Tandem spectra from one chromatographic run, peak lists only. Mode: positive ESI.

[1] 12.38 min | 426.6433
m/e	abundance [%]
210.1498	100
326.2797	19
209.1653	16
100.1129	15
227.1761	13
268.7177	13
276.7315	11
343.3066	11
329.9277	9
336.2291	9
211.1543	8
182.1560	7
226.1918	7
389.2065	7
381.3276	7
327.2866	6
245.1847	6
255.2038	6
282.1877	6
140.0711	6
219.1683	6
128.0694	5

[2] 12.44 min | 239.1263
m/e	abundance [%]
105.0343	100
59.0492	85
163.0757	26
77.0375	12
188.9675	11
206.9554	11
117.0867	11
57.0318	10
139.0522	8
162.8945	8
130.9401	8
221.8813	8
175.9326	7
160.9417	7
123.0441	6
57.0728	5
147.0799	5

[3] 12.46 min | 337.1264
m/e	abundance [%]
337.1263	100
265.1050	32
169.0511	12
193.0832	12
119.0802	11
305.1748	11
164.0338	8
237.0817	8
319.1871	7
128.0719	7
80.0516	6
305.0721	6
233.0104	6
309.0649	5
272.9873	5
212.9227	4
167.0324	4
233.0710	4
235.1205	4
248.0641	3
163.0534	3
310.8757	3

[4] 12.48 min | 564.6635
m/e	abundance [%]
564.6705	100
550.3412	3
560.9564	3
117.0889	2
111.0733	2
311.1756	1
133.0856	1
199.1262	1
400.2148	1
73.0305	1
192.0980	1
265.1645	1
287.1805	1
451.1202	1
309.1925	1
221.1360	1
342.1266	1
155.1010	1
441.2639	1
146.0909	1
139.0775	1
223.1566	1

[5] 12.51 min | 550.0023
m/e	abundance [%]
550.0032	100
177.1125	5
530.3299	5
419.2568	3
287.1812	3
89.0599	3
537.8687	3
323.8459	3
534.5012	3
463.2899	2
155.0993	2
474.3065	2
266.1675	2
147.0669	2
309.1918	2
243.1510	2
485.7957	1
535.3832	1
265.1632	1
73.0310	1
520.6479	1
243.1176	1

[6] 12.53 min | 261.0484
m/e	abundance [%]
217.0535	100
113.0276	81
111.0115	23
117.0016	17
160.9904	15
56.0491	13
108.9927	8
211.0646	6
119.0827	6
214.2144	5
144.9928	5
218.0531	4

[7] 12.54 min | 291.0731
m/e	abundance [%]
216.9994	100
173.0107	15
129.0167	12
235.0127	8
57.0720	7
170.9859	6
273.1406	5
218.0064	5
240.9406	5
273.2603	5
241.0621	5
259.0941	4

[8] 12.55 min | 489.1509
m/e	abundance [%]
267.0622	100
149.0243	20
119.0455	13
223.0698	13
341.1194	12
210.9992	9
268.0683	7
269.0623	6
359.0106	5
62.9818	4

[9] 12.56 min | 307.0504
m/e	abundance [%]
217.0545	100
261.0458	44
235.0627	18
113.0263	16
111.0112	9
160.9898	6
218.0532	6
71.0867	5
214.2157	5
116.9991	5
262.0468	4

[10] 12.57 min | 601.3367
m/e	abundance [%]
601.3374	100
586.6523	2
594.3112	2
586.3308	2
513.2576	2
83.0515	2
578.4163	1
133.0856	1
570.6362	1
578.9178	1
544.0792	1
379.0325	1
307.1354	1
596.8875	1
218.0548	1
79.0527	1
494.7588	1

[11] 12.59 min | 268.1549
m/e	abundance [%]
57.0680	100
187.9813	70
100.0757	66
192.9343	64
224.0721	61
56.9647	58
95.0878	47
149.0219	44
249.9347	36
163.9326	29
219.0025	22
232.9489	15
237.0027	14
57.0838	13
230.0887	12
204.8891	8
221.7651	7
141.0258	7
119.1054	6
224.1276	5

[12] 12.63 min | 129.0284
m/e	abundance [%]
97.0046	100
79.0132	29
85.0250	12
72.9358	11
68.9845	10
83.0095	8
77.0000	8
84.9592	7
89.9420	4

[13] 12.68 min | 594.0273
m/e	abundance [%]
594.0292	100
243.1519	5
89.0606	4
441.2722	4
133.0835	3
575.8094	3
585.7203	2
529.2612	2
514.9886	2
562.5100	1
87.0411	1
558.4216	1
481.2394	1
117.0907	1
483.2759	1
558.0699	1
197.1158	1
585.8884	1

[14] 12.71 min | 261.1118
m/e	abundance [%]
136.9279	100
217.0929	82
174.9579	63
215.9016	51
131.0377	46
183.9223	40
60.0789	36
185.0118	30
224.9369	28
225.1985	25
194.1503	23
215.0398	21
185.0402	20
148.9570	18
199.0518	8

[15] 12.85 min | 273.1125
m/e	abundance [%]
273.1096	100
210.0397	58
181.0525	53
81.0723	52
213.0584	51
83.0696	47
57.0710	45
71.0833	30
165.1080	24
241.0756	23
97.9697	23
240.9620	22
226.9051	21
94.0709	20
220.0266	18
147.0403	15
195.9458	14
187.0593	14
176.9438	14
203.9155	13
80.9466	13
236.9291	11

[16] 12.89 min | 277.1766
m/e	abundance [%]
277.1795	100
244.9185	14
245.1126	6
259.0369	3
143.1069	3
258.9083	3
259.1378	2
244.9902	2
217.1564	2
244.9652	2
259.9792	1
84.9592	1

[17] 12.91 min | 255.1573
m/e	abundance [%]
237.1438	100
204.9862	60
255.1573	55
223.1182	53
84.9584	47
237.0814	46
100.0728	43
93.0693	31
137.0275	29
139.0730	29
236.9233	22
178.9085	13
97.1009	11
245.2669	6

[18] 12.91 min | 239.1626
m/e	abundance [%]
84.9583	100
206.9742	30
239.1611	27
107.0484	27
145.0886	14
207.0938	13
162.8951	12
81.0296	12
93.0652	11
58.9601	9
163.1223	9
128.0617	6
120.8594	5
138.1157	5
59.0272	5

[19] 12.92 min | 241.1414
m/e	abundance [%]
164.9450	100
70.9795	91
177.0067	87
97.0649	65
190.9055	45
194.0775	34
139.9845	32
121.0927	30
214.0254	26
209.1188	23
209.9693	21
111.0799	17
164.9678	14
179.1039	13
134.0955	10
81.9058	10
108.9556	9
176.9098	7
97.0943	6

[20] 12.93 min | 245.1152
m/e	abundance [%]
74.0593	100
224.9346	64
197.0313	57
84.9601	51
193.9032	49
83.0833	45
137.0805	36
245.1119	33
183.0149	30
171.0079	25
156.9443	17
178.8620	13
195.0130	7
193.9419	5

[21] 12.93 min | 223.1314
m/e	abundance [%]
55.0525	100
171.0721	70
164.9466	68
158.9062	58
160.9893	55
149.0215	46
109.0638	45
190.9433	36
93.0691	33
193.1063	31
68.9789	26
57.0720	23
84.9593	21
83.0863	20
124.0795	19
80.9990	13
205.2080	12
204.9816	11
177.1466	11
190.9628	6
205.0593	5
55.0796	5

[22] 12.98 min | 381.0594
m/e	abundance [%]
72.0891	100
193.0475	96
321.1636	91
309.1634	83
349.2507	74
186.2213	58
350.2530	55
209.0833	54
349.1700	44
208.0027	43
287.0075	41
265.1073	40
293.0213	39
349.1910	38
363.0037	37
303.0049	36
215.0338	33
271.8406	33
363.2614	31
223.0946	28
219.0953	28
207.1353	28

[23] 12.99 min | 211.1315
m/e	abundance [%]
99.0808	100
67.0550	82
161.9765	82
190.9423	79
193.0384	72
136.9062	70
84.9554	63
174.9640	44
178.9550	24
180.8552	19
190.9674	18
98.9852	17

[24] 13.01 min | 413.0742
m/e	abundance [%]
381.0471	100
337.0199	57
93.0690	14
293.0291	14
174.0715	12
193.0485	11
231.1403	10
290.8672	9
357.1135	9
225.0555	8
209.0690	8
89.0631	8
338.0239	7
343.1370	7
300.1509	6
166.0877	6
330.8565	6
395.2091	5
70.9809	5
294.1109	5

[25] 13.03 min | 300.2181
m/e	abundance [%]
60.0827	100
171.1178	89
237.1489	77
126.0891	58
269.0716	57
235.0018	52
282.9316	44
179.1071	31
232.8375	20
218.1498	17
222.9649	15
71.0832	14
271.8767	10
171.1802	5
186.8413	5

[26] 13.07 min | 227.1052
m/e	abundance [%]
192.9288	100
194.9306	99
209.0457	73
209.1654	65
181.9943	59
71.0862	49
195.0485	13
199.1329	10

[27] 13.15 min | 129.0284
m/e	abundance [%]
97.0045	100
76.9973	42
79.0113	14
83.0095	13
56.9416	13
68.9822	9
84.9581	9
96.9793	8
69.0700	7
56.9635	6
115.0134	5
109.0272	5

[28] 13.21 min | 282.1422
m/e	abundance [%]
282.1385	100
250.1791	14
264.1273	12
84.9558	7
210.0887	6
60.0793	6
203.9162	5
124.0845	4
79.9801	4
232.9173	3
199.9716	3
238.1460	3
265.1075	2
137.0627	2
213.9816	2
212.9865	1

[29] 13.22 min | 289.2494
m/e	abundance [%]
208.1711	100
226.1828	77
84.9593	53
69.0692	50
163.1480	46
181.1555	45
102.9696	44
245.1510	37
264.1275	36
156.0882	35
272.2565	34
207.8945	33
177.0597	30
113.0584	27
55.9553	27
211.0981	23
271.1272	23
56.9627	22
126.0225	20
162.8772	18
195.0470	17
215.1220	16

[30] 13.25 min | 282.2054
m/e	abundance [%]
250.1794	100
282.2028	16
264.1259	9
60.9555	5
238.1875	5
221.1688	5

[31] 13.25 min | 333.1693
m/e	abundance [%]
333.1686	100
301.1136	19
278.9948	14
84.9583	13
266.1580	12
299.1111	12
256.9991	9
269.1572	8
302.2266	8
280.1628	8
112.9919	7
209.1720	6
283.1358	6
330.9939	6
288.1731	6
303.0389	6
227.0729	5
277.8938	4
217.0529	4
316.1609	4
287.1381	4
241.0713	4

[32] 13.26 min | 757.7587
m/e	abundance [%]
757.7588	100
739.5502	1
455.7519	1
482.2590	1
752.5479	1
551.2761	1

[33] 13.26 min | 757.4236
m/e	abundance [%]
757.4241	100
574.8031	4
721.5540	4
698.4756	2
705.7593	2
383.6842	2
594.5101	2
89.0595	2
740.7238	2
742.0910	2
604.8354	2
162.9177	2
184.0744	2
455.1946	1
425.1664	1
574.4900	1
89.0266	1
146.9813	1
369.1590	1
696.3798	1
733.6286	1
741.3373	1

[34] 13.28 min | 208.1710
m/e	abundance [%]
208.1710	100
131.0021	37
176.8839	36
172.9533	34
176.0793	31
180.1779	23
190.0658	12
146.9772	11
182.9236	4
131.0286	2
176.9200	2

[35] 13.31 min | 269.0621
m/e	abundance [%]
117.8999	100
84.9594	91
191.1130	87
69.0710	80
251.1772	71
125.0062	64
190.9385	52
204.9800	50
232.9436	46
105.0665	42
121.1041	41
204.8885	36
141.1561	11
191.1460	11
117.9327	6
222.1507	4

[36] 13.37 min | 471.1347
m/e	abundance [%]
425.1294	100
185.0135	73
471.1342	44
124.9907	42
219.0336	21
351.0761	20
245.0472	15
305.0714	15
203.0401	14
263.0591	14
94.9799	11
233.0484	5
287.0411	5
84.0808	5
232.0171	5
207.0334	5
98.9734	5
261.0488	5
184.9893	4
167.1040	4

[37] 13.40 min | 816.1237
m/e	abundance [%]
816.1244	100
89.0587	6
105.0718	4
603.3715	3
652.3524	3
801.7772	3
84.0527	3
161.0767	2
86.0950	2
73.0278	2
387.1782	2
785.5845	2
752.3362	2
267.1229	2
133.0865	2
250.1407	2
625.3143	2
806.4198	2
350.1797	1
748.7636	1
127.0837	1
452.2298	1

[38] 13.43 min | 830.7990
m/e	abundance [%]
830.8000	100
736.8088	2
754.9152	1
771.2219	1
807.5931	1
410.1609	1
640.5327	1
177.1092	1
661.2511	1
809.9298	1
73.0659	1

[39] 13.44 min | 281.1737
m/e	abundance [%]
281.1732	100
207.7934	4
263.9933	3
249.0398	2
223.0912	2
220.9356	2
236.1012	2
230.9517	2
263.0363	2
198.9893	2
171.0689	1
207.8246	1
90.9022	1
193.1056	1
187.1163	1

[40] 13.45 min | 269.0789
m/e	abundance [%]
204.8905	100
84.9597	63
218.9331	54
153.0419	47
108.0215	46
125.0934	45
206.9559	43
113.0598	42
176.1470	41
232.9878	37
110.0686	33
205.0146	33
219.0137	32
55.0511	32
218.9460	32
57.0718	32
250.9857	31
219.1270	29
75.0455	27
56.9439	26
111.0435	25
237.1526	22

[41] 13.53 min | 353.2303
m/e	abundance [%]
353.2314	100
80.0550	18
335.2134	16
55.0134	13
86.0197	12
195.0955	11
293.1706	10
279.0818	10
84.9594	10
289.2093	9
120.9427	9
142.9362	8
289.1338	8
73.0259	8
322.0895	7
81.0690	7
55.0545	7
211.1098	6
317.0139	6
288.8593	6
247.0527	6
317.2878	6

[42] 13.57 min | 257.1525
m/e	abundance [%]
257.1523	100
58.0410	49
123.0799	41
184.9267	36
207.0345	35
84.9600	34
96.9365	34
89.0597	29
149.1342	29
153.0210	26
238.9252	26
137.0519	24
196.1063	23
208.9137	20
211.9738	19
107.9670	19
98.9736	19
70.9824	18
221.9393	17
139.0407	17
95.0850	15
197.1010	15

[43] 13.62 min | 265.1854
m/e	abundance [%]
265.1818	100
111.0846	6
159.0640	5
233.0340	4
247.0168	4
246.9241	3
232.8854	3
219.0184	2
233.0025	2
89.0570	1
247.1673	1
73.0628	1
232.9757	1
247.9984	1
246.9647	1
233.0607	1
258.0977	1
248.0529	1

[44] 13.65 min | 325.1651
m/e	abundance [%]
325.1638	100
279.0204	52
293.1783	38
228.9141	23
259.9161	13
211.1306	13
243.8487	10
260.9886	10
155.0327	10
291.1390	9
272.9649	9
274.9203	8
137.0923	8
278.8513	8
307.1701	8
218.9116	8
293.1343	8
142.9397	7
209.0538	7
242.9188	7
275.0517	6
297.1102	6

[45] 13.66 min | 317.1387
m/e	abundance [%]
281.2637	100
274.2753	40
299.2756	31
256.2641	19
57.0704	13
113.0766	11
253.1261	11
282.2584	10
239.1402	6
71.0836	6
317.1345	5
238.9286	5
205.1060	5
267.9506	5
235.1190	4

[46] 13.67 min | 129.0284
m/e	abundance [%]
129.0295	100
97.0038	21
100.9312	14
84.9570	11
68.9798	6
98.9719	6
109.0203	5
85.0122	4
97.0327	1

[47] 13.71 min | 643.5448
m/e	abundance [%]
282.2603	100
607.5216	80
370.2749	68
274.2746	26
326.2672	21
300.2725	14
369.2765	13
281.2641	10
344.2809	10
608.5237	6
633.5560	5
643.5387	4
283.2641	4

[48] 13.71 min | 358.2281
m/e	abundance [%]
312.2218	100
358.2277	47
282.2104	13
310.2084	13
298.1798	5

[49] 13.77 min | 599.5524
m/e	abundance [%]
282.2615	100
599.5557	89
326.2884	45
300.2888	11
281.2646	8
283.2639	5
114.0719	4

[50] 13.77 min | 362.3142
m/e	abundance [%]
256.2646	100
300.2905	74
344.2966	47
326.2876	18
57.0716	13
282.2570	11
69.0695	6
318.3008	5
55.0541	5
232.2296	5
102.0878	4
242.2463	4

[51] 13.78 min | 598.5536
m/e	abundance [%]
598.5560	100
593.5441	4
589.1235	4
593.9308	4
575.8201	3
281.2617	3
572.7149	3
566.2765	2
397.2384	2
588.9162	1
546.4955	1
580.5248	1
572.4276	1
344.9263	1
546.9354	1
539.5886	1

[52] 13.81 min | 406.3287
m/e	abundance [%]
406.3337	100
344.2976	23
256.2666	22
300.2905	17
388.3227	6
280.9131	4
326.2885	3
210.0152	3
273.1052	3
328.7797	3
375.2135	3
238.2503	2
330.9551	2
201.9606	2
146.0936	2
318.2964	2
371.2317	2
301.0859	2
187.0583	2
308.9239	1
398.2773	1
301.2906	1

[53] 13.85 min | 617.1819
m/e	abundance [%]
617.1817	100
611.3616	6
611.1716	4
612.1766	3
468.7733	2
573.5684	2
611.5553	2
499.9602	2
611.9634	2
612.1380	1
529.3234	1
523.9860	1
612.3789	1
330.9695	1
612.3430	1
483.1202	1

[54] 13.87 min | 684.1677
m/e	abundance [%]
638.1612	100
594.1697	51
521.1429	28
639.1561	16
166.0913	14
124.0815	14
89.0584	10
677.9709	7
152.0767	7
595.1725	7
648.7388	7
579.1460	7
677.3737	6
671.3549	6
133.0879	6
104.9945	6
593.1656	6
190.0497	6
614.3424	6
303.8289	5
657.9594	5
146.0942	5

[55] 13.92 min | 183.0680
m/e	abundance [%]
183.0698	100
137.0592	67
123.0429	51
165.0549	31
109.0321	31
83.0145	21
67.0531	19
81.0694	17
136.9335	15
135.0054	10
111.0450	7
135.0472	7

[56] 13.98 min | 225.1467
m/e	abundance [%]
84.9600	100
160.9931	55
192.9380	54
193.1249	37
208.1355	34
58.9590	27
192.9704	22
207.0845	21
160.9349	20
58.0626	18
172.9911	17

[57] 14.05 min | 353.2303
m/e	abundance [%]
353.2299	100
321.1059	12
289.1116	10
133.0873	9
321.1273	8
321.9469	7
303.1617	7
214.9549	7
289.1616	7
232.8923	6
207.1346	6
288.8897	5
73.0636	5
273.0132	4
317.3115	4
293.1681	4
177.1107	4
335.2102	4
335.1486	3
321.1936	2
274.9955	2
288.9131	2

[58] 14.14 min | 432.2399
m/e	abundance [%]
105.0693	100
289.0984	22
233.1334	19
147.1010	19
295.1976	18
300.2764	15
354.0921	13
396.1242	11
317.9754	10
381.9624	10
111.0445	10
378.2120	10
267.1213	9
353.8723	9
256.2596	9
279.1496	9
133.0901	9
314.0261	8
135.0778	8
119.0491	8
357.1912	7
90.9878	7

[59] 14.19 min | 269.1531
m/e	abundance [%]
236.9278	100
204.8896	91
97.1014	85
218.9434	85
127.1098	78
165.0883	77
237.1425	61
266.8294	52
80.9479	51
241.1243	49
232.9504	46
251.1998	43
236.8315	31
205.1928	29
195.0089	27
227.9901	27
219.7540	20
206.9507	20
107.1387	17
170.9342	17
136.0732	13
199.0750	11

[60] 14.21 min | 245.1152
m/e	abundance [%]
62.0598	100
80.0559	54
71.0869	48
245.1158	43
84.9606	35
183.0154	32
63.0653	30
150.9476	29
149.0962	24
168.9321	21
57.0667	17
166.9400	16
181.1074	9
191.1062	9
206.0273	6
198.9391	4

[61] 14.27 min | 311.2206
m/e	abundance [%]
311.2177	100
84.9598	78
260.9437	43
229.1572	26
279.0575	23
265.0014	22
57.0313	20
62.9785	20
207.8851	20
205.0185	19
73.0279	19
275.2031	18
233.1916	17
266.1409	17
279.1364	17
195.0975	16
234.9283	16
155.0704	16
200.9502	16
283.0838	15
242.2497	15
173.1319	14

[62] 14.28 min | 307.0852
m/e	abundance [%]
160.9915	100
251.0230	65
205.0184	18
155.0100	14
105.0325	13
203.0560	10
272.1946	9
57.0319	9
243.0921	8
144.9986	7
229.1562	7
234.8952	6
242.9699	5
261.1141	5
249.1819	4
74.0945	4
243.0499	4
256.9163	4

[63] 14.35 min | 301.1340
m/e	abundance [%]
127.0073	100
255.1250	23
283.8534	11
222.9435	8
237.0830	8
186.9206	7
237.1161	7
95.0833	7
209.9704	7
211.0311	7
111.1189	6
71.0854	6
269.1043	6
84.9616	5
170.9453	5
223.9172	5
142.0937	5
251.1517	4
187.1442	4

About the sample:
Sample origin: Mus musculus
Acquired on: 6545 Q-TOF LC/MS
Study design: Bronchoalveolar lavage fluid from mice with or without induced acute respiratory distress syndrome was analysed by untargeted metabolomics. ARDS mice were treated with engineered extracellular vesicles carrying IL-10 or IL-4, and compared with sham-treated and LPS-only mice and with healthy controls.
Sample: treatment: sham; latitude and longitude as deposited: 40.00 N, 83.02 W; health: ARDS (acute respiratory distress syndrome); material: bronchoalveolar lavage fluid; extract: chloroform-methanol-water (1:3:1)
Study: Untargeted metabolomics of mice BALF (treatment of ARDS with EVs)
